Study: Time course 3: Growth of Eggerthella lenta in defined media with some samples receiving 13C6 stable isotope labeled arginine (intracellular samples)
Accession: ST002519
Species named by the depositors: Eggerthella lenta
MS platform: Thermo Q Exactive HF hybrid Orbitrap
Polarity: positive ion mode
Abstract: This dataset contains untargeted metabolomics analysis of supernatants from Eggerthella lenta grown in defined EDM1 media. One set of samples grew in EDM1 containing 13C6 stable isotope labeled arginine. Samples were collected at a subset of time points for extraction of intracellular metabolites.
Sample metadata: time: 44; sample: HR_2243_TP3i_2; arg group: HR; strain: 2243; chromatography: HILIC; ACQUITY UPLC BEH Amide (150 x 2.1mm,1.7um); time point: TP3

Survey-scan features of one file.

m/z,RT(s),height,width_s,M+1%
98.014,87,5.7e4,10,-
182.022,87,4.8e4,6,-
60.045,88,5.0e5,78,-
304.892,88,1.2e5,15,-
165.112,88,1.0e5,5,-
99.969,88,9.1e4,3,-
153.139,88,6.4e4,5,-
117.074,88,5.9e4,9,-
177.999,88,5.3e4,7,-
99.055,88,4.6e4,5,-
160.133,88,1.9e5,9,-
188.148,88,1.4e5,4,-
163.965,88,1.3e5,53,-
182.969,88,8.7e4,5,-
214.978,88,8.1e4,6,-
144.971,88,6.4e4,5,-
298.893,88,4.9e4,6,-
218.091,88,4.4e4,4,-
214.067,89,3.9e5,7,-
214.033,89,3.8e5,13,-
214.116,89,1.9e5,7,-
314.015,89,7.6e4,21,-
234.115,89,6.3e4,18,-
75.094,89,4.5e4,11,-
184.134,89,3.6e5,3,-
214.071,89,3.6e5,3,-
182.977,89,3.0e5,19,-
214.064,89,1.9e5,12,-
202.144,89,1.8e5,4,-
141.928,89,1.3e5,9,-
198.196,89,9.8e4,7,-
288.199,89,9.0e4,7,-
182.969,89,8.4e4,10,-
97.973,89,7.2e4,7,-
374.327,89,6.8e4,4,-
130.050,89,6.0e4,6,-
140.952,89,4.8e4,5,-
86.060,90,2.9e5,8,-
166.109,90,1.1e5,8,-
144.066,90,8.5e4,76,-
214.046,90,7.2e4,4,-
144.950,90,6.6e4,44,-
313.144,90,4.6e4,7,-
141.974,90,4.4e4,5,-
183.985,90,2.0e5,7,-
183.029,90,8.1e4,4,-
90.074,90,5.0e4,6,-
214.057,92,9.9e4,13,-
276.897,92,6.0e4,29,-
97.040,92,1.5e5,6,-
99.013,92,9.4e4,4,-
172.097,92,6.3e4,7,-
194.174,92,4.6e4,5,-
182.123,93,6.2e4,7,-
128.963,93,5.4e4,10,-
114.935,93,5.3e4,11,-
438.379,93,5.1e4,5,-
194.160,93,5.1e4,5,-
168.920,93,5.0e4,8,-
183.962,93,5.0e4,4,-
99.092,93,4.6e4,5,-
394.353,93,4.5e4,6,-
219.048,93,4.3e4,13,-
214.149,93,3.1e5,5,-
272.295,93,3.1e5,26,21
390.798,93,6.1e4,10,-
314.217,93,5.9e4,3,-
218.154,93,5.6e4,3,-
80.050,93,5.1e4,8,-
125.091,93,4.6e4,7,-
394.794,93,4.4e4,11,-
95.086,93,4.3e4,5,-
215.105,94,1.3e5,15,-
199.144,94,1.2e5,6,-
233.122,94,8.0e4,18,-
277.860,94,7.3e4,25,-
165.139,94,6.4e4,7,-
106.050,94,5.2e4,21,-
157.170,94,5.2e4,3,-
228.232,94,4.4e4,6,-
144.976,94,1.6e5,13,-
195.994,94,1.5e5,29,-
99.014,94,8.6e4,6,-
180.138,94,7.8e4,8,-
199.152,94,7.8e4,10,-
145.014,94,6.0e4,48,-
505.750,94,5.5e4,7,-
107.070,95,1.2e5,33,-
158.024,95,1.0e5,3,-
206.067,95,6.4e4,18,-
145.097,95,4.6e4,10,-
183.001,96,7.3e4,11,-
197.127,96,6.9e4,6,-
196.187,96,6.5e4,16,-
119.072,96,6.3e4,21,-
232.114,96,5.3e4,4,-
214.204,96,4.7e4,7,-
283.074,96,3.8e5,3,-
124.112,96,3.7e5,4,-
136.112,96,3.6e5,3,-
326.378,96,2.2e5,3,-
107.086,96,1.8e5,3,-
125.096,96,1.6e5,3,-
135.081,96,1.4e5,4,-
123.081,96,7.7e4,7,-
331.916,96,7.5e4,40,-
161.974,96,4.7e4,26,-
198.149,97,5.6e5,9,-
233.186,97,5.2e5,3,-
302.269,97,4.6e5,18,21
211.200,97,2.7e5,65,-
153.091,97,2.4e5,3,-
152.107,97,2.2e5,3,-
328.893,97,1.1e5,38,-
140.992,97,9.4e4,61,-
183.029,97,8.7e4,7,-
198.196,97,8.5e4,6,-
387.978,97,7.8e4,3,-
153.139,97,6.0e4,35,-
109.101,97,5.9e4,12,-
94.065,97,5.5e4,19,-
298.893,97,5.3e4,4,-
182.022,97,4.7e4,16,-
142.435,97,4.7e4,7,-
198.177,97,2.8e5,7,-
240.181,97,2.8e5,7,-
143.082,97,1.6e5,7,-
89.071,97,1.5e5,6,-
200.972,97,1.5e5,65,-
185.101,97,9.8e4,8,-
99.969,97,9.2e4,6,-
357.348,97,9.0e4,13,-
330.246,97,8.7e4,7,-
81.017,97,7.5e4,3,-
184.540,97,7.4e4,9,-
118.943,97,7.4e4,30,-
91.054,97,7.3e4,8,-
97.965,97,7.2e4,6,-
143.090,97,5.0e4,7,-
139.998,98,1.8e5,6,-
110.060,98,1.4e5,12,-
197.168,98,1.1e5,26,-
388.342,98,1.0e5,3,-
214.056,98,7.8e4,7,-
99.948,98,6.2e4,29,-
270.316,99,5.9e5,3,18
212.149,99,4.8e5,7,-
213.197,99,4.5e4,8,-
133.086,100,1.8e5,7,-
206.995,100,1.5e5,3,-
214.119,100,1.4e5,13,-
152.071,100,1.1e5,6,-
99.014,100,8.5e4,5,-
141.988,100,8.0e4,7,-
177.112,100,6.8e4,7,-
290.888,100,6.4e4,10,-
144.992,100,5.8e4,4,-
284.207,100,5.3e4,8,-
332.331,101,6.5e5,3,19
168.123,101,5.7e5,5,-
214.148,101,3.3e5,14,-
89.060,101,2.6e5,7,-
196.180,101,2.3e5,18,-
196.156,101,2.3e5,8,-
215.105,101,1.2e5,11,-
200.128,101,1.1e5,5,-
196.221,101,8.1e4,20,-
173.079,101,8.1e4,4,-
220.170,101,6.9e4,52,-
201.976,101,5.3e4,5,-
228.232,101,4.5e4,11,-
198.196,101,9.4e4,4,-
190.123,101,8.1e4,49,-
313.144,101,6.1e4,42,-
189.052,101,5.2e4,4,-
213.975,101,4.9e4,20,-
356.044,101,4.7e4,18,-
124.076,102,1.9e5,7,-
144.977,102,1.4e5,13,-
140.967,102,1.2e5,4,-
304.902,102,6.3e4,23,-
89.107,102,4.9e4,12,-
355.876,102,4.4e4,4,-
214.109,103,3.9e5,5,-
232.191,103,1.3e5,8,-
141.969,103,9.8e4,5,-
217.098,103,7.9e4,62,-
111.055,103,5.2e4,22,-
144.971,103,5.7e4,6,-
214.060,104,1.4e5,12,-
141.929,104,9.7e4,12,-
214.123,104,9.6e4,5,-
284.332,104,2.0e5,2,-
144.977,104,1.0e5,3,-
309.895,104,7.8e4,32,-
90.507,104,5.5e4,8,-
460.270,104,5.4e4,3,-
198.177,105,2.4e5,2,-
214.180,105,2.0e5,14,-
139.999,105,1.4e5,17,-
144.976,105,1.3e5,17,-
184.540,105,6.0e4,30,-
156.102,105,3.2e5,8,-
182.976,105,2.5e5,12,-
174.113,105,1.4e5,4,-
128.107,105,1.4e5,5,-
98.060,105,9.1e4,44,-
138.114,105,6.7e4,12,-
113.071,105,5.4e4,46,-
117.074,105,5.4e4,16,-
389.258,105,5.0e4,7,-
93.045,106,9.3e4,3,-
283.175,107,3.7e5,5,14
99.014,107,1.1e5,10,-
214.055,107,9.2e4,13,-
214.127,107,9.2e4,15,-
173.128,107,7.5e4,11,-
228.008,107,7.0e4,26,-
230.248,107,6.0e4,5,-
337.121,107,6.0e4,4,-
316.797,107,5.6e4,11,-
100.078,107,5.5e4,6,-
234.115,107,5.4e4,5,-
273.298,107,5.2e4,5,-
332.316,107,6.0e5,25,23
146.060,107,1.9e5,7,-
183.150,107,1.8e5,73,-
198.196,107,9.5e4,3,-
117.960,107,6.9e4,18,-
109.023,107,6.2e4,7,-
302.916,107,4.5e4,4,-
214.030,108,2.4e5,7,-
214.112,108,2.3e5,3,-
182.969,108,8.1e4,15,-
196.118,108,5.5e4,5,-
182.938,109,8.2e4,15,-
140.967,109,6.6e4,5,-
248.129,109,6.3e4,6,-
338.342,109,4.4e4,6,-
139.996,109,9.5e4,14,-
298.134,109,9.3e4,3,-
141.969,109,7.8e4,11,-
130.050,109,5.7e4,36,-
327.202,109,5.2e4,4,-
89.507,110,1.9e5,8,-
250.985,110,6.8e4,3,-
221.011,110,6.6e4,4,-
74.079,110,5.8e5,4,-
197.169,110,9.1e4,10,-
198.177,111,2.5e5,6,-
99.969,111,8.8e4,6,-
194.118,111,8.3e4,22,-
246.006,111,8.0e4,3,-
214.119,111,8.0e4,8,-
355.877,111,5.8e4,9,-
260.169,111,5.0e4,5,-
390.797,111,4.6e4,6,-
631.414,111,4.4e4,4,-
182.976,112,2.2e5,21,-
198.196,112,8.0e4,8,-
84.045,112,5.3e4,10,-
100.039,112,4.9e4,13,-
388.255,112,5.1e5,6,17
92.089,112,2.1e5,7,-
200.237,112,1.6e5,4,-
196.184,112,8.6e4,7,-
158.081,112,6.6e4,6,-
434.822,112,6.4e4,13,-
560.327,112,4.3e4,5,-
258.279,113,3.2e5,2,-
146.097,113,4.6e4,16,-
329.317,114,1.9e5,43,-
121.089,114,1.3e5,3,-
148.112,114,8.7e4,35,-
213.208,114,8.4e4,7,-
197.001,114,8.1e4,14,-
91.054,114,6.5e4,47,-
186.168,114,5.8e4,8,-
107.073,114,1.2e5,4,-
341.099,114,1.1e5,13,-
121.719,114,5.4e4,3,-
441.023,114,5.1e4,4,-
196.180,115,2.4e5,28,-
140.967,115,8.7e4,5,-
181.015,115,7.4e4,11,-
122.476,115,6.7e4,4,-
214.130,115,5.7e4,6,-
432.281,116,3.1e5,5,25
208.154,116,7.4e4,17,-
472.275,116,5.1e4,5,-
61.537,116,4.5e4,4,-
89.507,116,1.9e5,34,-
214.137,116,7.1e4,5,-
187.144,116,6.7e4,4,-
78.042,116,6.5e4,35,-
219.048,116,5.5e4,13,-
142.159,116,4.7e4,4,-
152.143,116,4.4e4,4,-
99.969,117,8.1e4,9,-
180.102,118,1.5e5,4,-
158.165,118,9.5e4,24,-
330.320,118,5.0e4,14,-
214.123,118,8.2e4,6,-
183.032,118,6.5e4,16,-
74.094,118,5.6e4,14,-
141.990,119,8.8e4,15,-
98.014,119,5.7e4,6,-
139.993,119,4.4e4,5,-
476.307,120,2.4e5,5,26
227.175,120,1.6e5,10,-
432.238,120,4.9e4,14,-
516.302,120,4.4e4,7,-
221.202,120,4.3e4,6,-
197.168,120,1.1e5,22,-
140.967,120,7.0e4,5,-
372.348,121,9.1e4,3,-
214.972,121,1.4e5,4,-
330.301,121,9.7e4,4,-
242.011,121,7.0e4,3,-
342.337,122,5.5e4,3,-
215.105,123,1.1e5,10,-
520.333,123,1.0e5,7,32
106.050,123,4.6e4,25,-
221.994,124,5.9e4,55,-
343.212,124,4.4e4,3,-
130.967,125,4.6e5,7,-
316.903,125,2.8e5,6,-
276.897,125,2.3e5,7,-
156.954,125,1.0e5,6,-
153.983,125,9.7e4,7,-
214.042,125,6.0e4,6,-
194.118,125,5.4e4,19,-
232.137,125,6.2e5,11,11
176.960,125,4.3e5,6,-
198.177,125,3.1e5,14,-
197.980,125,3.1e5,7,-
125.071,125,2.7e5,45,-
203.971,125,2.2e5,7,-
297.917,125,1.8e5,5,-
275.876,125,1.6e5,6,-
404.816,125,1.5e5,7,-
96.961,125,1.4e5,10,-
198.979,125,1.2e5,7,-
363.790,125,9.4e4,9,-
214.124,125,9.2e4,24,-
136.022,125,8.3e4,23,-
141.989,125,8.1e4,11,-
302.306,125,7.7e4,6,-
178.159,125,7.4e4,77,-
140.967,125,6.7e4,9,-
119.072,125,6.3e4,12,-
160.043,125,6.2e4,6,-
157.952,125,5.7e4,5,-
260.887,125,5.4e4,5,-
219.048,125,4.8e4,6,-
314.014,125,4.6e4,7,-
182.022,125,4.5e4,9,-
165.114,125,4.5e4,5,-
226.217,126,2.2e5,338,21
241.003,126,2.1e5,6,-
142.004,126,1.7e5,16,-
160.949,126,9.1e4,6,-
196.119,126,8.8e4,111,-
99.013,126,8.6e4,7,-
314.907,126,6.1e4,3,-
298.916,126,5.5e4,7,-
125.090,126,4.9e4,20,-
148.977,126,4.3e4,6,-
302.269,126,4.0e5,5,22
258.886,126,2.4e5,7,-
214.064,126,1.3e5,26,-
213.208,126,1.2e5,20,-
214.977,126,1.2e5,14,-
214.119,126,1.0e5,17,-
314.305,126,8.1e4,2,-
564.359,126,8.0e4,6,-
141.928,126,7.1e4,9,-
142.000,126,5.9e4,13,-
184.181,126,4.6e4,23,-
197.168,127,9.2e4,16,-
306.291,127,5.9e4,15,-
182.938,127,5.5e4,12,-
110.522,128,6.8e4,14,-
106.086,128,6.3e4,5,-
214.133,128,5.7e4,3,-
212.165,128,4.8e4,11,-
183.984,128,1.3e5,5,-
198.196,128,9.2e4,16,-
145.097,129,2.4e5,8,-
85.076,129,1.2e5,16,-
228.008,129,5.9e4,19,-
148.097,129,5.9e4,7,-
134.081,129,1.8e5,6,-
144.976,129,1.2e5,8,-
184.989,130,1.0e5,9,-
274.274,131,2.5e5,15,-
182.998,131,8.5e4,8,-
99.969,131,6.9e4,15,-
109.023,131,5.4e4,11,-
119.072,131,5.0e4,16,-
